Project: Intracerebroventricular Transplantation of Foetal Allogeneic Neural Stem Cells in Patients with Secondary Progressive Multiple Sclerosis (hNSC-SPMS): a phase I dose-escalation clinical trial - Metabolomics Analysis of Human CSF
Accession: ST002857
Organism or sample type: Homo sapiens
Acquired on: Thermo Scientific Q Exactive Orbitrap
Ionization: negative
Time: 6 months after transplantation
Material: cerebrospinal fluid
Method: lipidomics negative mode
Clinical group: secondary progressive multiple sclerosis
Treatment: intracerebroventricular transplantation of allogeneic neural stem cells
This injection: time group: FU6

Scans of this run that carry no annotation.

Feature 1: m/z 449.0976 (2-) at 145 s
mz & Abundance \\
71.603 & 5 \\
86.751 & 4 \\
89.041 & 7 \\
179.528 & 4 \\
208.976 & 22 \\
225.007 & 12 \\
227.006 & 11 \\
266.965 & 6 \\
268.943 & 92 \\
282.994 & 45 \\
299.026 & 100 \\
301.005 & 8 \\
340.983 & 15 \\
342.962 & 80 \\
358.991 & 56 \\
360.973 & 11 \\
377.003 & 24 \\
389.026 & 5 \\
389.078 & 10 \\
391.072 & 5 \\
416.981 & 10 \\
433.014 & 11 \\

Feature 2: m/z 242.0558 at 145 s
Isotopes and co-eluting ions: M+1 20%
mz & Abundance \\
91.021 & 5 \\
93.017 & 4 \\
224.028 & 16 \\
225.025 & 10 \\
226.026 & 100 \\

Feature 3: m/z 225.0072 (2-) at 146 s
mz & Abundance \\
74.989 & 100 \\
76.986 & 42 \\
93.000 & 56 \\
94.996 & 21 \\
149.009 & 50 \\
151.005 & 52 \\
208.975 & 22 \\
208.993 & 69 \\
243.036 & 33 \\

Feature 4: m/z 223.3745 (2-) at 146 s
mz & Abundance \\
74.989 & 100 \\
93.000 & 38 \\
149.008 & 69 \\
206.997 & 42 \\
207.997 & 10 \\
223.371 & 10 \\
241.038 & 23 \\

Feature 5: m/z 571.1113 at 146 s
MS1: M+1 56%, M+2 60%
mz & Abundance \\
64.274 & 77 \\
64.552 & 81 \\
87.996 & 76 \\
107.568 & 79 \\
118.183 & 82 \\
156.254 & 89 \\
203.073 & 90 \\
212.816 & 100 \\

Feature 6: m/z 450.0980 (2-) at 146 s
mz & Abundance \\
72.472 & 17 \\
79.112 & 24 \\
80.814 & 21 \\
90.460 & 21 \\
110.396 & 25 \\
110.656 & 22 \\
170.051 & 23 \\
183.548 & 20 \\
213.546 & 21 \\
258.915 & 22 \\
268.944 & 50 \\
269.945 & 68 \\
299.027 & 48 \\
300.027 & 78 \\
310.032 & 25 \\
341.984 & 31 \\
342.963 & 45 \\
343.964 & 100 \\
359.994 & 68 \\
378.004 & 43 \\

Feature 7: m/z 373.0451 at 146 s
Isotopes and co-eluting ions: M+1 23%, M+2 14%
mz & Abundance \\
89.042 & 11 \\
91.021 & 22 \\
93.000 & 3 \\
225.007 & 7 \\
225.026 & 4 \\
266.965 & 9 \\
282.995 & 100 \\
357.014 & 32 \\
358.994 & 6 \\
373.046 & 41 \\

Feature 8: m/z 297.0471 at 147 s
mz & Abundance \\
74.989 & 3 \\
149.008 & 67 \\
223.028 & 4 \\
264.985 & 43 \\
281.016 & 26 \\
282.995 & 6 \\
297.047 & 100 \\

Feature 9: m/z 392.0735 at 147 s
mz & Abundance \\
209.977 & 17 \\
210.973 & 19 \\
269.961 & 17 \\
283.995 & 26 \\
284.997 & 23 \\
285.993 & 74 \\
300.027 & 30 \\
301.024 & 38 \\
302.025 & 100 \\
348.212 & 16 \\
360.420 & 17 \\

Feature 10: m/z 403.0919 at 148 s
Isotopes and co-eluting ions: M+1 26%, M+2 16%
mz & Abundance \\
89.041 & 12 \\
222.991 & 3 \\
264.985 & 31 \\
281.016 & 13 \\
282.996 & 9 \\
297.010 & 7 \\
299.026 & 13 \\
313.042 & 100 \\
371.066 & 3 \\
387.061 & 12 \\
403.092 & 3 \\

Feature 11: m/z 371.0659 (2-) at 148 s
mz & Abundance \\
50.997 & 5 \\
89.041 & 66 \\
105.989 & 6 \\
112.612 & 6 \\
149.008 & 42 \\
223.028 & 100 \\
339.003 & 9 \\
348.348 & 6 \\
371.065 & 15 \\
374.716 & 7 \\

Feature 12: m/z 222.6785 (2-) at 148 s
mz & Abundance \\
74.989 & 100 \\
93.000 & 33 \\
149.009 & 68 \\
206.997 & 29 \\
241.039 & 24 \\

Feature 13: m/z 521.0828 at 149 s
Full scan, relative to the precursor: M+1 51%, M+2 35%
mz & Abundance \\
62.922 & 27 \\
89.041 & 89 \\
180.795 & 32 \\
241.926 & 35 \\
282.994 & 67 \\
299.025 & 43 \\
340.982 & 100 \\
415.000 & 60 \\
431.036 & 80 \\
457.475 & 39 \\
521.078 & 80 \\

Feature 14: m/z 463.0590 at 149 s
mz & Abundance \\
55.026 & 7 \\
59.013 & 10 \\
61.921 & 9 \\
67.989 & 8 \\
89.041 & 92 \\
91.038 & 12 \\
147.163 & 10 \\
207.955 & 9 \\
225.025 & 10 \\
281.017 & 12 \\
282.958 & 24 \\
282.993 & 17 \\
310.331 & 10 \\
340.984 & 17 \\
356.980 & 14 \\
371.064 & 10 \\
373.009 & 40 \\
373.064 & 100 \\
463.059 & 38 \\

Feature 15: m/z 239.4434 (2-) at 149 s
mz & Abundance \\
74.989 & 3 \\
91.021 & 11 \\
223.028 & 100 \\
224.028 & 19 \\

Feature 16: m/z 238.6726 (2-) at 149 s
mz & Abundance \\
91.021 & 10 \\
223.028 & 100 \\

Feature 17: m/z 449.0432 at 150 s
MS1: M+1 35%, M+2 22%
mz & Abundance \\
89.041 & 9 \\
207.876 & 7 \\
223.028 & 11 \\
225.007 & 27 \\
226.006 & 10 \\
227.005 & 18 \\
234.746 & 9 \\
268.944 & 83 \\
282.996 & 11 \\
299.026 & 24 \\
340.983 & 15 \\
342.962 & 72 \\
358.992 & 67 \\
360.970 & 7 \\
377.005 & 36 \\
416.981 & 14 \\
433.010 & 10 \\
449.043 & 100 \\

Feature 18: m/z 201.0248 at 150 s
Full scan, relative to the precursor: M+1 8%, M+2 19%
mz & Abundance \\
59.012 & 100 \\
157.035 & 6 \\
159.014 & 5 \\
201.025 & 12 \\

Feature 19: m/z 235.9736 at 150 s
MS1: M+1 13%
mz & Abundance \\
59.012 & 100 \\
59.869 & 3 \\
69.465 & 3 \\
78.266 & 3 \\

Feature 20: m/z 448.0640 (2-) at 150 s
mz & Abundance \\
52.240 & 11 \\
57.199 & 12 \\
65.683 & 12 \\
65.740 & 11 \\
91.021 & 15 \\
155.792 & 13 \\
158.931 & 16 \\
208.976 & 15 \\
223.028 & 37 \\
224.029 & 29 \\
225.008 & 100 \\
226.007 & 80 \\
349.882 & 12 \\
358.015 & 41 \\

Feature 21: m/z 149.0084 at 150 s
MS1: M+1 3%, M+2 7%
mz & Abundance \\
59.966 & 1 \\
74.989 & 8 \\
93.000 & 6 \\
149.008 & 100 \\

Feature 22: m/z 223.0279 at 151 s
mz & Abundance \\
59.966 & 1 \\
74.989 & 5 \\
93.000 & 2 \\
149.008 & 4 \\
206.996 & 3 \\
223.028 & 100 \\

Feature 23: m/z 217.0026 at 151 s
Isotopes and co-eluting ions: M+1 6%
mz & Abundance \\
59.012 & 100 \\
174.992 & 39 \\
217.002 & 20 \\

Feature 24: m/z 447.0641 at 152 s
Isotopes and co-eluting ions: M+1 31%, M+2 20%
mz & Abundance \\
89.041 & 12 \\
208.976 & 15 \\
223.028 & 39 \\
225.007 & 100 \\
243.018 & 7 \\
266.964 & 5 \\
340.983 & 4 \\
357.014 & 29 \\
358.994 & 4 \\
447.066 & 9 \\

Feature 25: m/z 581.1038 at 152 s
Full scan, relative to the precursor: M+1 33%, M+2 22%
mz & Abundance \\
59.012 & 79 \\
75.070 & 26 \\
91.021 & 31 \\
216.202 & 35 \\
223.028 & 45 \\
282.995 & 53 \\
299.026 & 100 \\
395.727 & 39 \\
558.868 & 35 \\

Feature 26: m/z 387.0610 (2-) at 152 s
mz & Abundance \\
61.276 & 9 \\
78.266 & 11 \\
89.041 & 75 \\
113.367 & 11 \\
149.008 & 20 \\
165.041 & 14 \\
264.985 & 14 \\
282.996 & 14 \\
297.013 & 23 \\
297.047 & 100 \\
299.026 & 13 \\
339.003 & 29 \\
387.062 & 50 \\

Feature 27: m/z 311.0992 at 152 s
mz & Abundance \\
54.085 & 14 \\
89.042 & 81 \\
108.852 & 14 \\
149.009 & 23 \\
221.048 & 24 \\
279.038 & 21 \\
311.100 & 100 \\

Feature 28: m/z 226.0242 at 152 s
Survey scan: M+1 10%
mz & Abundance \\
57.033 & 1 \\
74.989 & 2 \\
75.989 & 1 \\
76.986 & 2 \\
93.000 & 2 \\
93.999 & 1 \\
94.997 & 2 \\
118.072 & 1 \\
150.009 & 1 \\
151.005 & 1 \\
152.006 & 1 \\
166.041 & 1 \\
167.100 & 1 \\
209.976 & 1 \\
209.994 & 2 \\
226.026 & 100 \\

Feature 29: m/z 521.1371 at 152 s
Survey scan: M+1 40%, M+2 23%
mz & Abundance \\
59.012 & 51 \\
89.041 & 79 \\
149.009 & 3 \\
281.016 & 19 \\
282.995 & 20 \\
299.027 & 21 \\
339.004 & 13 \\
340.983 & 36 \\
342.961 & 3 \\
355.036 & 5 \\
371.066 & 100 \\
389.077 & 4 \\
398.970 & 4 \\
415.001 & 7 \\
431.033 & 16 \\
445.085 & 10 \\
461.116 & 13 \\

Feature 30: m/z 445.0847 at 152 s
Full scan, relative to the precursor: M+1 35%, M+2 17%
mz & Abundance \\
89.041 & 100 \\
282.995 & 17 \\
339.003 & 11 \\
355.035 & 45 \\
357.014 & 8 \\
445.085 & 47 \\

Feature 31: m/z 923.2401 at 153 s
mz & Abundance \\
89.041 & 48 \\
281.016 & 19 \\
282.995 & 7 \\
299.026 & 12 \\
339.003 & 10 \\
355.034 & 5 \\
371.066 & 100 \\
389.075 & 3 \\
445.085 & 11 \\
461.116 & 31 \\

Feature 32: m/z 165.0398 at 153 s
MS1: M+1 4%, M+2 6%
mz & Abundance \\
74.989 & 7 \\
91.021 & 4 \\
93.000 & 5 \\
149.008 & 100 \\
165.040 & 15 \\

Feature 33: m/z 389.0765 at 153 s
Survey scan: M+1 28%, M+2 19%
mz & Abundance \\
59.012 & 4 \\
208.976 & 32 \\
266.964 & 10 \\
282.995 & 69 \\
299.027 & 100 \\
301.006 & 9 \\
373.045 & 5 \\

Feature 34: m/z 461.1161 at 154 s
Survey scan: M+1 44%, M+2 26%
mz & Abundance \\
89.041 & 90 \\
223.029 & 4 \\
264.985 & 3 \\
281.016 & 29 \\
282.996 & 11 \\
339.004 & 18 \\
355.034 & 8 \\
357.013 & 3 \\
371.066 & 100 \\
445.084 & 8 \\

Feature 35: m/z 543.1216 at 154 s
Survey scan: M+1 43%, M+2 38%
mz & Abundance \\
89.041 & 57 \\
194.122 & 6 \\
279.041 & 10 \\
281.016 & 26 \\
339.004 & 12 \\
355.037 & 7 \\
371.066 & 100 \\
445.084 & 8 \\
461.117 & 23 \\
501.097 & 7 \\

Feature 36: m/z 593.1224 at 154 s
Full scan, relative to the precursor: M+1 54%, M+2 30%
mz & Abundance \\
89.041 & 100 \\
163.061 & 7 \\
227.277 & 5 \\
282.993 & 6 \\
340.983 & 17 \\
398.972 & 5 \\
413.023 & 7 \\
415.004 & 7 \\
419.772 & 5 \\
431.033 & 14 \\
593.125 & 37 \\

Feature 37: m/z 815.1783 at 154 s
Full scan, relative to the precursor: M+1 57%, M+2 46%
mz & Abundance \\
79.951 & 23 \\
89.041 & 100 \\
114.084 & 19 \\
151.964 & 22 \\
242.856 & 19 \\
369.254 & 20 \\
471.351 & 21 \\
490.999 & 70 \\
665.953 & 21 \\

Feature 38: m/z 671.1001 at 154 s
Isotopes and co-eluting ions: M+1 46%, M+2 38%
mz & Abundance \\
213.092 & 3 \\
490.999 & 100 \\

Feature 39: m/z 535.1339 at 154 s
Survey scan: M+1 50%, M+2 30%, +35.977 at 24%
mz & Abundance \\
89.041 & 100 \\
89.944 & 11 \\
106.918 & 12 \\
206.921 & 12 \\
282.996 & 15 \\
355.035 & 38 \\
445.086 & 97 \\
469.220 & 15 \\

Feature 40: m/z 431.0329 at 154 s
mz & Abundance \\
69.060 & 8 \\
85.114 & 9 \\
89.041 & 31 \\
108.953 & 11 \\
282.995 & 100 \\
299.027 & 75 \\
340.985 & 18 \\
341.074 & 23 \\
356.861 & 11 \\
398.969 & 14 \\
431.033 & 32 \\

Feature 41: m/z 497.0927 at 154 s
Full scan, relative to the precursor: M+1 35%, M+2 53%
mz & Abundance \\
92.001 & 79 \\
105.122 & 70 \\
381.314 & 100 \\
394.145 & 87 \\
450.150 & 87 \\

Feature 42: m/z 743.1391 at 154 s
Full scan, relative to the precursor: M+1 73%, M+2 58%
mz & Abundance \\
89.041 & 70 \\
128.134 & 12 \\
491.000 & 100 \\
563.035 & 23 \\
653.091 & 49 \\

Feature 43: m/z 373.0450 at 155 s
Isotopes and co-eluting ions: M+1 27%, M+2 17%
mz & Abundance \\
89.041 & 24 \\
91.021 & 9 \\
266.962 & 9 \\
282.995 & 100 \\
357.014 & 24 \\
358.994 & 3 \\
373.045 & 44 \\

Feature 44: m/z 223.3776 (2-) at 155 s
mz & Abundance \\
74.989 & 100 \\
93.000 & 48 \\
149.008 & 59 \\
206.996 & 39 \\
241.038 & 27 \\

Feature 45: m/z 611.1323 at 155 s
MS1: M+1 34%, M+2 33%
mz & Abundance \\
87.112 & 28 \\
89.041 & 46 \\
117.097 & 31 \\
119.075 & 29 \\
124.028 & 30 \\
149.008 & 30 \\
271.898 & 29 \\
340.982 & 91 \\
344.265 & 34 \\
344.386 & 39 \\
415.001 & 44 \\
431.029 & 47 \\
521.083 & 100 \\

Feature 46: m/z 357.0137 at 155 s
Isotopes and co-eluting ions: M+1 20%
mz & Abundance \\
147.002 & 13 \\
149.009 & 16 \\
208.974 & 11 \\
266.964 & 17 \\
297.046 & 26 \\
357.014 & 100 \\

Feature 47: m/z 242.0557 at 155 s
mz & Abundance \\
91.021 & 6 \\
93.017 & 4 \\
224.028 & 15 \\
225.025 & 8 \\
226.026 & 100 \\

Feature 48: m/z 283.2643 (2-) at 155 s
mz & Abundance \\
74.989 & 4 \\
93.000 & 3 \\
149.009 & 3 \\
223.028 & 100 \\
283.264 & 18 \\

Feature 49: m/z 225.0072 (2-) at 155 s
mz & Abundance \\
74.989 & 100 \\
76.986 & 44 \\
93.000 & 62 \\
94.997 & 30 \\
149.008 & 67 \\
151.005 & 61 \\
208.975 & 45 \\
208.994 & 63 \\
243.036 & 47 \\

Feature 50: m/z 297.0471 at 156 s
mz & Abundance \\
74.989 & 3 \\
93.000 & 2 \\
149.009 & 64 \\
223.028 & 3 \\
264.985 & 45 \\
281.016 & 26 \\
282.995 & 6 \\
297.047 & 100 \\

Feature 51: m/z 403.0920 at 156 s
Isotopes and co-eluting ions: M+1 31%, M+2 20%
mz & Abundance \\
84.895 & 3 \\
85.982 & 5 \\
89.041 & 10 \\
104.952 & 4 \\
135.854 & 4 \\
162.177 & 4 \\
191.118 & 5 \\
264.985 & 32 \\
281.017 & 11 \\
282.995 & 7 \\
297.011 & 5 \\
299.026 & 13 \\
299.225 & 5 \\
313.042 & 100 \\
387.061 & 11 \\

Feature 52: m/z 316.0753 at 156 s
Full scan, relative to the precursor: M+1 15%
mz & Abundance \\
74.989 & 14 \\
76.986 & 6 \\
91.021 & 100 \\
92.020 & 32 \\
92.025 & 7 \\
93.000 & 13 \\
93.017 & 40 \\
93.999 & 3 \\
94.997 & 6 \\
224.028 & 4 \\
300.047 & 3 \\

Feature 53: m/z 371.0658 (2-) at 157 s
mz & Abundance \\
89.041 & 100 \\
149.008 & 18 \\
223.028 & 46 \\
264.986 & 4 \\
281.016 & 19 \\
339.003 & 9 \\
371.067 & 16 \\

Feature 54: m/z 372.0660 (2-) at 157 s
mz & Abundance \\
55.793 & 6 \\
60.498 & 5 \\
89.041 & 100 \\
90.041 & 8 \\
120.510 & 7 \\
149.008 & 12 \\
162.671 & 7 \\
223.028 & 19 \\
224.028 & 24 \\
231.421 & 7 \\
231.444 & 7 \\
282.017 & 9 \\
282.996 & 9 \\
340.002 & 11 \\
372.067 & 13 \\

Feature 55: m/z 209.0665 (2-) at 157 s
mz & Abundance \\
93.000 & 3 \\
149.008 & 100 \\
150.988 & 3 \\
167.019 & 3 \\

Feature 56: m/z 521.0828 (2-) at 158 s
mz & Abundance \\
59.012 & 45 \\
89.041 & 65 \\
149.009 & 3 \\
281.016 & 16 \\
282.996 & 14 \\
299.027 & 19 \\
339.003 & 13 \\
340.982 & 34 \\
355.036 & 4 \\
371.066 & 100 \\
398.972 & 5 \\
415.002 & 9 \\
431.034 & 15 \\
445.084 & 7 \\
461.113 & 11 \\
521.083 & 13 \\

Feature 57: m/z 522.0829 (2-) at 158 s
mz & Abundance \\
59.012 & 68 \\
89.041 & 82 \\
90.041 & 10 \\
265.986 & 6 \\
281.017 & 10 \\
282.018 & 17 \\
282.995 & 15 \\
283.995 & 14 \\
299.027 & 10 \\
300.027 & 15 \\
340.003 & 10 \\
340.984 & 20 \\
341.982 & 24 \\
343.965 & 6 \\
371.066 & 28 \\
372.066 & 100 \\
416.004 & 6 \\
432.034 & 15 \\
446.084 & 12 \\
462.118 & 15 \\
506.055 & 6 \\
522.084 & 30 \\

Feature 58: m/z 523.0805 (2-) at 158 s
mz & Abundance \\
59.012 & 74 \\
89.041 & 79 \\
91.038 & 12 \\
176.844 & 7 \\
213.155 & 7 \\
278.886 & 7 \\
283.996 & 8 \\
284.995 & 13 \\
299.026 & 12 \\
301.025 & 19 \\
340.984 & 12 \\
341.981 & 8 \\
342.968 & 22 \\
371.066 & 14 \\
372.068 & 18 \\
373.064 & 100 \\
400.966 & 7 \\
416.997 & 10 \\
433.019 & 22 \\
447.084 & 12 \\
463.116 & 19 \\
523.083 & 41 \\

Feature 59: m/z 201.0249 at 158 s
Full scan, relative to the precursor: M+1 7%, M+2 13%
mz & Abundance \\
59.012 & 100 \\
157.035 & 5 \\
159.014 & 4 \\
201.025 & 11 \\

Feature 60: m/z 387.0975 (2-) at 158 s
mz & Abundance \\
52.672 & 3 \\
56.573 & 4 \\
58.272 & 4 \\
64.286 & 4 \\
74.989 & 10 \\
89.041 & 10 \\
91.021 & 7 \\
93.000 & 14 \\
149.008 & 90 \\
165.040 & 100 \\
190.013 & 5 \\
264.986 & 12 \\
281.016 & 13 \\
282.993 & 5 \\
297.047 & 68 \\
299.026 & 10 \\
339.001 & 4 \\
390.476 & 5 \\

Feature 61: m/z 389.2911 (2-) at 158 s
mz & Abundance \\
59.012 & 15 \\
149.009 & 6 \\
208.976 & 36 \\
266.963 & 9 \\
282.995 & 64 \\
299.026 & 100 \\
300.028 & 4 \\
301.005 & 11 \\
317.038 & 4 \\
373.047 & 3 \\

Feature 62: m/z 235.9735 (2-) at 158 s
mz & Abundance \\
51.798 & 4 \\
59.012 & 100 \\
61.011 & 3 \\
76.653 & 5 \\
78.021 & 4 \\
85.056 & 4 \\
95.272 & 4 \\
95.923 & 4 \\
154.442 & 4 \\
188.501 & 5 \\
208.949 & 6 \\

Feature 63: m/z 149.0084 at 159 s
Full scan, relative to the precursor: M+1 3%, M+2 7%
mz & Abundance \\
74.989 & 6 \\
93.000 & 6 \\
149.008 & 100 \\
